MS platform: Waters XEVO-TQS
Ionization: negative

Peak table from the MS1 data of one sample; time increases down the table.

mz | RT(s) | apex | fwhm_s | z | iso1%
284.356 | 108 | 1.4e6 | 20 | - | -
194.453 | 108 | 1.2e6 | 22 | - | -
304.973 | 108 | 1.2e6 | 14 | - | -
295.881 | 108 | 1.1e6 | 20 | - | -
212.895 | 110 | 1.4e7 | 57 | - | -
212.639 | 110 | 1.0e7 | 57 | - | -
212.511 | 110 | 7.6e6 | 65 | - | -
123.755 | 110 | 2.9e6 | 10 | - | -
194.901 | 110 | 2.1e6 | 63 | - | -
311.376 | 110 | 1.9e6 | 82 | - | -
339.293 | 110 | 1.6e6 | 59 | - | -
97.178 | 110 | 1.3e6 | 20 | - | -
304.717 | 110 | 1.2e6 | 16 | - | -
221.475 | 110 | 1.2e6 | 14 | - | -
212.959 | 112 | 1.6e7 | 57 | - | -
212.447 | 112 | 6.4e6 | 53 | - | -
169.479 | 112 | 5.2e6 | 43 | - | -
213.407 | 112 | 3.1e6 | 12 | - | -
126.125 | 112 | 3.1e6 | 47 | - | -
147.322 | 112 | 2.4e6 | 24 | - | -
194.773 | 112 | 2.4e6 | 71 | - | -
304.397 | 112 | 1.4e6 | 20 | - | -
284.419 | 112 | 1.1e6 | 31 | - | -
134.962 | 112 | 1.1e6 | 10 | - | -
134.386 | 112 | 1.1e6 | 22 | - | -
212.319 | 114 | 2.9e6 | 8 | - | -
169.799 | 114 | 2.8e6 | 29 | - | -
170.119 | 114 | 2.7e6 | 55 | - | -
195.029 | 114 | 2.2e6 | 75 | - | -
178.572 | 114 | 2.2e6 | 37 | - | -
215.136 | 114 | 2.2e6 | 82 | - | -
214.560 | 114 | 2.1e6 | 82 | - | -
302.732 | 114 | 1.5e6 | 20 | - | -
396.982 | 114 | 1.3e6 | 24 | - | -
162.627 | 114 | 1.1e6 | 12 | - | -
311.248 | 116 | 2.9e6 | 20 | - | -
162.947 | 116 | 1.8e6 | 39 | - | -
213.535 | 116 | 1.6e6 | 27 | - | -
213.023 | 118 | 1.5e7 | 53 | - | -
213.919 | 118 | 2.2e6 | 14 | - | -
305.101 | 118 | 1.7e6 | 24 | - | -
284.035 | 118 | 1.5e6 | 14 | - | -
304.653 | 118 | 1.1e6 | 16 | - | -
325.527 | 118 | 1.1e6 | 22 | - | -
114.854 | 118 | 1.0e6 | 14 | - | -
125.805 | 120 | 2.4e6 | 73 | - | -
123.499 | 120 | 2.3e6 | 90 | - | -
178.956 | 120 | 1.7e6 | 53 | - | -
223.909 | 120 | 1.4e6 | 37 | - | -
223.525 | 120 | 1.2e6 | 16 | - | -
295.497 | 120 | 1.2e6 | 16 | - | -
214.816 | 122 | 4.0e6 | 16 | - | -
214.880 | 122 | 3.0e6 | 43 | - | -
125.997 | 122 | 2.3e6 | 63 | - | -
162.883 | 122 | 1.9e6 | 35 | - | -
395.637 | 122 | 1.6e6 | 22 | - | -
311.504 | 122 | 1.6e6 | 43 | - | -
310.864 | 122 | 1.5e6 | 39 | - | -
179.084 | 122 | 1.5e6 | 33 | - | -
302.860 | 122 | 1.1e6 | 18 | - | -
205.787 | 122 | 1.1e6 | 18 | - | -
255.989 | 122 | 8.1e5 | 12 | - | -
239.021 | 124 | 2.9e6 | 10 | - | -
293.768 | 124 | 2.3e6 | 24 | - | -
325.399 | 124 | 2.3e6 | 47 | - | -
123.435 | 124 | 1.8e6 | 69 | - | -
178.444 | 124 | 1.7e6 | 24 | - | -
393.460 | 124 | 1.5e6 | 18 | - | -
179.020 | 124 | 1.4e6 | 51 | - | -
61.122 | 124 | 1.3e6 | 14 | - | -
215.969 | 124 | 1.2e6 | 18 | - | -
296.970 | 124 | 1.2e6 | 10 | - | -
207.580 | 124 | 9.7e5 | 22 | - | -
214.752 | 126 | 3.0e6 | 47 | - | -
170.247 | 126 | 2.6e6 | 47 | - | -
125.420 | 126 | 2.2e6 | 61 | - | -
239.085 | 126 | 2.0e6 | 16 | - | -
178.892 | 126 | 1.6e6 | 14 | - | -
239.149 | 126 | 1.6e6 | 22 | - | -
216.801 | 126 | 1.6e6 | 27 | - | -
205.915 | 126 | 1.6e6 | 31 | - | -
293.896 | 126 | 1.5e6 | 65 | - | -
208.220 | 126 | 1.5e6 | 33 | - | -
295.817 | 126 | 1.5e6 | 29 | - | -
96.922 | 126 | 1.0e6 | 18 | - | -
338.845 | 126 | 9.2e5 | 18 | - | -
224.869 | 126 | 8.7e5 | 8 | - | -
124.011 | 128 | 2.9e6 | 27 | - | -
123.819 | 128 | 2.7e6 | 73 | - | -
204.058 | 128 | 2.0e6 | 14 | - | -
223.781 | 128 | 1.7e6 | 65 | - | -
94.489 | 128 | 1.6e6 | 14 | - | -
162.563 | 128 | 1.6e6 | 14 | - | -
194.581 | 128 | 1.5e6 | 77 | - | -
296.137 | 128 | 1.4e6 | 14 | - | -
60.866 | 128 | 1.0e6 | 29 | - | -
135.026 | 131 | 2.8e6 | 24 | - | -
214.624 | 131 | 2.8e6 | 29 | - | -
123.947 | 131 | 2.6e6 | 29 | - | -
208.797 | 131 | 1.8e6 | 31 | - | -
